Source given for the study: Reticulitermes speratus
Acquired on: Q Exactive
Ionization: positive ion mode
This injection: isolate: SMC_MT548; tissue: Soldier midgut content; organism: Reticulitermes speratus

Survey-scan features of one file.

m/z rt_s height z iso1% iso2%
549.4875 2210 9.2e4 1 52 -
947.5914 2210 7.0e4 1 52 -
636.5568 2210 6.7e4 - - -
413.7855 2210 6.7e4 - - -
788.5567 2210 6.4e4 - - -
868.5590 2210 4.3e4 - - -
929.7079 2210 4.2e4 - - -
911.5496 2210 4.1e4 - - -
660.5573 2210 3.6e4 - - -
714.5892 2210 3.4e4 - - -
756.6359 2210 3.0e4 - - -
624.5201 2210 2.9e4 - - -
887.5413 2210 2.5e4 - - -
401.7637 2210 2.5e4 - - -
267.1855 2210 2.3e4 - - -
360.9906 2212 6.4e4 - - -
465.3343 2212 4.6e4 - - -
888.5435 2212 4.5e4 - - -
940.5574 2212 3.6e4 - - -
475.1304 2212 3.0e4 - - -
512.3308 2212 2.8e4 - - -
449.3604 2212 2.4e4 - - -
243.0427 2212 2.3e4 - - -
948.6991 2214 3.9e4 - - -
357.2359 2214 3.3e4 - - -
349.9972 2214 2.7e4 - - -
256.9042 2214 2.3e4 - - -
840.6568 2216 1.1e5 1 52 -
772.5240 2216 8.2e4 1 58 -
785.5293 2216 6.9e4 - - -
804.4721 2216 4.0e4 - - -
304.3006 2216 3.0e4 - - -
224.9562 2216 2.9e4 - - -
380.0166 2216 2.9e4 - - -
227.2005 2216 2.6e4 - - -
769.5564 2218 8.9e4 - - -
513.5245 2218 4.0e4 - - -
276.1210 2218 2.7e4 - - -
453.2980 2218 2.6e4 - - -
289.2365 2218 2.5e4 - - -
588.5329 2220 1.1e5 - - -
830.4870 2220 6.6e4 - - -
838.5277 2220 5.6e4 - - -
605.5106 2220 5.3e4 - - -
653.4154 2220 3.1e4 - - -
549.4289 2220 2.9e4 - - -
313.1433 2220 2.4e4 - - -
565.3630 2220 2.3e4 - - -
639.4966 2222 5.2e4 - - -
744.5542 2222 3.2e4 - - -
386.2534 2222 2.4e4 - - -
724.6456 2224 1.1e5 1 60 -
736.6095 2224 9.5e4 1 51 -
723.5782 2224 3.9e4 - - -
230.1237 2226 4.0e4 - - -
436.3423 2226 3.7e4 - - -
754.5155 2229 4.0e4 - - -
728.6047 2229 3.1e4 - - -
775.6045 2229 2.6e4 - - -
369.1250 2229 2.3e4 - - -
774.5390 2231 1.2e5 1 59 -
738.5419 2231 6.6e4 1 68 -
548.5402 2231 6.4e4 - - -
562.5200 2231 5.2e4 - - -
757.5389 2231 4.8e4 - - -
545.4928 2231 3.3e4 - - -
812.5427 2231 3.1e4 - - -
251.0468 2231 3.0e4 - - -
568.5580 2231 2.9e4 - - -
239.1641 2231 2.2e4 - - -
650.5363 2233 1.2e5 1 29 -
700.5509 2233 7.0e4 1 65 -
577.4804 2233 6.1e4 1 34 -
589.5358 2233 5.8e4 - - -
724.6095 2233 5.5e4 1 51 -
756.6347 2233 5.0e4 - - -
590.5524 2233 4.9e4 - - -
773.6546 2233 4.8e4 - - -
671.4651 2233 4.8e4 - - -
321.2059 2233 2.6e4 - - -
550.2179 2233 2.5e4 - - -
802.4899 2235 8.3e4 1 39 39
884.4518 2235 6.2e4 - - -
488.3948 2235 5.4e4 - - -
539.1639 2235 5.1e4 - - -
817.4004 2235 4.1e4 - - -
560.5403 2235 4.1e4 - - -
513.8427 2235 3.4e4 - - -
576.5067 2235 3.4e4 - - -
468.8058 2235 3.0e4 - - -
784.4923 2235 2.7e4 - - -
337.1961 2235 2.6e4 - - -
682.2573 2235 2.5e4 - - -
335.2216 2235 2.3e4 - - -
852.5066 2237 1.2e5 1 43 -
845.4911 2237 8.5e4 - - -
766.0446 2237 7.1e4 - - -
848.4948 2237 7.1e4 - - -
874.4970 2237 6.1e4 - - -
1492.1315 2237 5.5e4 - - -
927.5263 2237 5.4e4 - - -
858.5208 2237 5.0e4 - - -
943.4998 2237 5.0e4 - - -
890.4665 2237 4.3e4 1 85 -
876.5922 2237 3.4e4 - - -
328.0113 2237 3.0e4 - - -
755.5201 2237 3.0e4 - - -
378.9780 2237 2.8e4 - - -
288.2173 2237 2.8e4 - - -
794.3253 2237 2.7e4 - - -
281.0999 2237 2.6e4 - - -
279.1841 2237 2.3e4 - - -
824.6140 2237 2.3e4 - - -
904.4788 2239 5.6e4 - - -
762.6263 2239 5.2e4 - - -
304.2628 2239 4.8e4 - - -
638.5720 2239 4.7e4 - - -
696.4382 2239 4.0e4 - - -
658.5105 2239 3.5e4 - - -
561.5075 2239 3.0e4 - - -
411.2509 2239 2.8e4 - - -
304.2247 2239 2.7e4 - - -
287.0891 2239 2.5e4 - - -
432.2805 2239 2.3e4 - - -
627.4980 2241 7.5e4 - - -
644.5255 2241 6.6e4 - - -
575.5031 2241 6.3e4 - - -
626.4911 2241 5.7e4 - - -
313.2731 2241 4.5e4 - - -
568.5663 2241 3.4e4 - - -
435.4561 2241 3.2e4 - - -
320.2067 2241 2.6e4 - - -
665.4547 2243 7.5e4 1 55 -
794.5676 2243 6.2e4 1 32 -
810.5423 2243 5.3e4 - - -
304.3048 2243 4.3e4 - - -
299.2579 2243 3.3e4 - - -
554.4938 2243 2.4e4 - - -
605.5024 2245 3.1e4 - - -
476.3069 2245 2.9e4 - - -
861.5867 2247 4.9e4 1 57 -
270.8550 2247 2.4e4 - - -
930.7190 2249 5.8e4 1 80 -
304.2337 2249 4.6e4 - - -
563.5034 2249 4.1e4 1 57 -
674.6456 2249 3.1e4 - - -
252.2170 2249 2.3e4 - - -
295.9565 2251 5.4e4 - - -
734.5691 2251 4.9e4 1 43 -
316.0016 2251 3.5e4 - - -
330.9661 2251 2.5e4 - - -
349.9972 2251 2.4e4 - - -
337.2735 2253 8.7e4 - - -
697.4807 2253 5.9e4 - - -
709.5001 2253 4.0e4 - - -
332.2795 2253 3.9e4 - - -
791.5643 2253 3.2e4 - - -
688.2007 2253 2.5e4 - - -
339.2889 2255 1.0e5 1 27 -
664.5879 2255 9.5e4 1 60 -
572.5255 2255 8.1e4 - - -
562.5199 2255 5.9e4 1 38 -
703.4826 2255 5.2e4 - - -
577.4805 2255 5.1e4 - - -
583.4490 2255 4.0e4 - - -
701.4935 2255 3.8e4 - - -
715.4443 2255 3.0e4 - - -
742.4626 2255 2.8e4 - - -
718.4474 2255 2.7e4 - - -
718.5744 2255 2.6e4 - - -
650.5715 2255 2.6e4 - - -
653.4153 2255 2.4e4 - - -
619.5302 2257 9.0e4 - - -
309.2035 2257 8.0e4 - - -
593.4544 2257 7.9e4 1 43 -
725.4735 2257 6.4e4 - - -
392.9938 2257 3.8e4 - - -
663.5759 2257 3.5e4 - - -
586.5567 2257 3.2e4 - - -
242.9254 2259 5.5e4 - - -
498.5248 2259 4.8e4 - - -
304.2628 2259 4.5e4 - - -
683.5018 2259 3.5e4 - - -
336.8436 2259 2.9e4 - - -
345.0181 2259 2.4e4 - - -
348.9219 2259 2.3e4 - - -
648.5329 2260 3.5e4 - - -
379.0977 2260 3.0e4 - - -
632.5589 2260 3.0e4 - - -
809.5706 2260 2.4e4 - - -
610.5773 2263 7.9e4 1 52 -
568.5664 2263 5.5e4 1 35 -
816.6471 2263 4.3e4 - - -
669.4863 2263 3.8e4 - - -
648.5567 2265 5.2e4 1 34 -
304.1877 2265 4.2e4 - - -
408.0512 2265 2.3e4 - - -
798.5416 2267 7.8e4 1 52 21
804.6393 2267 4.7e4 - - -
700.5729 2267 2.5e4 - - -
782.5684 2268 9.9e4 1 47 -
580.5665 2268 8.8e4 1 40 -
603.4963 2268 7.8e4 - - -
603.5232 2268 7.5e4 - - -
620.4737 2268 6.9e4 1 31 -
794.5677 2268 5.8e4 1 44 -
587.5482 2268 5.0e4 1 32 -
505.4594 2268 4.6e4 - - -
521.4335 2268 4.2e4 - - -
912.7081 2268 3.3e4 1 76 -
618.5223 2268 3.0e4 - - -
602.5490 2268 2.9e4 - - -
820.5228 2268 2.6e4 - - -
287.2380 2268 2.4e4 - - -
810.5413 2270 5.5e4 - - -
304.3062 2270 3.6e4 - - -
742.5752 2272 5.0e4 - - -
571.9054 2272 4.2e4 - - -
574.9032 2272 3.8e4 - - -
612.5200 2272 2.8e4 - - -
879.6487 2274 5.7e4 1 71 -
896.6758 2274 5.2e4 1 53 -
555.8546 2276 4.5e4 - - -
735.5177 2276 3.4e4 - - -
595.4489 2276 2.4e4 - - -
714.5885 2278 8.9e4 1 29 -
919.6799 2278 8.3e4 1 53 -
935.6538 2278 8.0e4 1 58 -
626.5358 2278 5.9e4 - - -
750.6258 2278 3.5e4 - - -
629.5120 2280 1.1e5 - - -
806.6514 2280 3.7e4 - - -
270.2792 2280 2.2e4 - - -
610.5772 2283 6.2e4 1 54 -
560.4714 2283 5.1e4 - - -
669.4853 2283 4.7e4 - - -
600.5199 2283 4.1e4 - - -
796.6191 2283 3.1e4 1 64 -
762.6252 2283 3.1e4 - - -
304.1930 2283 2.9e4 - - -
648.5570 2285 6.1e4 1 46 -
304.3092 2285 3.6e4 - - -
791.5803 2287 3.1e4 - - -
733.5383 2287 2.5e4 - - -
505.4597 2287 2.3e4 - - -
744.5856 2289 6.0e4 1 42 -
573.4435 2289 4.8e4 - - -
588.5721 2289 3.3e4 - - -
630.5207 2291 8.4e4 1 48 -
607.4699 2291 6.9e4 - - -
614.5486 2291 6.8e4 1 44 -
304.3029 2291 3.7e4 - - -
775.6059 2291 2.3e4 - - -
281.2473 2291 2.3e4 - - -
431.2382 2291 2.3e4 - - -
712.6097 2293 7.3e4 1 44 -
512.3312 2293 3.0e4 - - -
774.5392 2295 9.7e4 1 52 -
898.7298 2295 8.2e4 1 67 -
919.6573 2295 5.2e4 - - -
631.4914 2295 5.2e4 1 35 -
361.9129 2295 3.2e4 - - -
728.6044 2295 3.0e4 1 44 -
833.2424 2295 2.7e4 1 80 -
770.6512 2297 6.4e4 1 56 -
667.5272 2297 5.1e4 - - -
706.5747 2297 3.3e4 - - -
836.5080 2297 3.0e4 - - -
614.1812 2299 2.6e4 - - -
792.5822 2299 2.5e4 - - -
239.2004 2299 2.4e4 - - -
555.3539 2299 2.3e4 - - -
893.6639 2301 4.4e4 1 76 -
819.6101 2301 3.3e4 1 63 -
310.8407 2301 2.9e4 - - -
824.6548 2301 2.7e4 - - -
241.1414 2301 2.6e4 - - -
743.5800 2303 9.0e4 - - -
798.6811 2303 3.8e4 1 58 -
338.0089 2303 3.0e4 - - -
334.8815 2303 2.3e4 - - -
912.7080 2305 5.1e4 1 58 -
910.6920 2305 4.6e4 - - -
530.5144 2305 3.7e4 - - -
378.9780 2305 2.3e4 - - -
790.6297 2307 6.5e4 1 45 -
676.5513 2307 4.6e4 - - -
817.5956 2307 3.1e4 - - -
320.8696 2308 8.5e4 - - -
776.5542 2308 4.9e4 - - -
502.5196 2308 4.6e4 - - -
507.4753 2308 4.3e4 - - -
523.4491 2308 4.0e4 - - -
650.5724 2308 3.3e4 - - -
318.1533 2308 2.9e4 - - -
227.2006 2308 2.4e4 - - -
269.2473 2308 2.3e4 - - -
792.5288 2310 6.6e4 - - -
742.6203 2310 4.7e4 - - -
796.6669 2310 4.1e4 1 61 -
290.9126 2310 4.0e4 - - -
787.6689 2310 2.7e4 - - -
632.5252 2312 4.4e4 - - -
780.5898 2312 4.2e4 - - -
786.5719 2315 8.4e4 1 31 -
664.5516 2315 7.7e4 1 41 -
860.3271 2315 3.3e4 - - -
800.6539 2315 2.7e4 - - -
722.5943 2315 2.6e4 - - -
624.5930 2316 3.9e4 - - -
679.4321 2318 8.2e4 1 48 -
690.5673 2318 7.0e4 - - -
769.5954 2318 5.7e4 1 55 -
707.5230 2318 4.8e4 - - -
717.3873 2318 3.7e4 - - -
814.6566 2318 3.2e4 - - -
740.4644 2320 4.8e4 - - -
711.4972 2320 3.2e4 - - -
274.9385 2320 3.0e4 - - -
838.6302 2320 2.6e4 - - -
326.1810 2320 2.3e4 - - -
656.5638 2322 5.9e4 - - -
1212.0349 2322 5.1e4 1 66 -
824.6960 2322 3.9e4 - - -
777.5642 2322 3.5e4 - - -
845.6252 2322 3.3e4 - - -
854.6050 2322 2.8e4 - - -
239.1641 2322 2.4e4 - - -
428.3819 2322 2.3e4 - - -
685.5006 2324 1.1e5 1 50 -
756.6340 2324 8.3e4 1 60 -
657.5073 2324 8.1e4 - - -
778.5711 2324 7.9e4 - - -
677.4936 2324 7.9e4 1 40 -
658.5105 2324 7.3e4 - - -
691.4448 2324 6.8e4 - - -
694.4468 2324 6.0e4 - - -
718.4636 2324 5.6e4 - - -
747.4703 2324 5.1e4 - - -
763.4427 2324 4.7e4 - - -
708.4994 2324 4.4e4 - - -
726.6244 2324 3.4e4 - - -
345.1309 2324 3.2e4 - - -
422.1030 2324 3.2e4 - - -
519.4752 2324 3.1e4 - - -
232.1543 2324 2.3e4 - - -
822.6828 2326 9.6e4 1 56 -
717.4477 2326 7.5e4 - - -
626.5720 2326 5.6e4 - - -
744.5910 2326 5.3e4 - - -
794.5454 2326 3.9e4 - - -
671.5015 2326 3.0e4 - - -
241.2161 2326 2.8e4 - - -
320.2068 2326 2.4e4 - - -
223.0636 2326 2.3e4 - - -
569.4335 2328 7.8e4 1 37 -
804.5879 2328 5.0e4 - - -
555.3540 2328 2.7e4 - - -
825.7001 2328 2.3e4 - - -
736.6091 2330 5.7e4 - - -
843.6111 2330 5.5e4 1 46 -
304.3057 2330 3.7e4 - - -
787.6059 2332 1.0e5 - - -
304.2628 2332 5.4e4 - - -
789.6214 2332 4.9e4 - - -
512.3311 2332 3.7e4 - - -
254.8811 2332 3.4e4 - - -
304.1876 2332 3.2e4 - - -
304.2299 2334 8.5e4 - - -
790.5596 2334 5.4e4 - - -
564.5722 2334 4.0e4 - - -
827.6375 2334 3.8e4 - - -
237.1639 2334 3.4e4 - - -
322.8684 2334 3.2e4 - - -
380.0165 2334 2.9e4 - - -
247.1046 2334 2.7e4 - - -
332.9596 2334 2.4e4 - - -
385.3507 2334 2.3e4 - - -
703.5094 2336 9.3e4 - - -
734.5148 2336 8.8e4 1 39 -
773.5694 2336 8.7e4 1 33 -
652.5876 2336 6.1e4 - - -
744.4773 2336 6.1e4 - - -
720.4635 2336 5.6e4 - - -
241.2036 2336 5.3e4 - - -
704.5829 2336 4.6e4 - - -
632.5385 2336 4.5e4 - - -
281.2474 2336 2.6e4 - - -
289.2366 2336 2.4e4 - - -
773.4859 2338 6.6e4 - - -
490.3179 2338 6.4e4 - - -
743.4630 2338 6.1e4 - - -
761.5892 2338 5.3e4 - - -
871.6434 2338 5.2e4 1 61 -
706.5984 2338 3.5e4 - - -
318.2276 2338 3.4e4 - - -
230.2478 2338 2.7e4 - - -
238.1882 2338 2.6e4 - - -
780.5885 2340 7.1e4 1 56 -
740.5827 2340 6.7e4 1 59 -
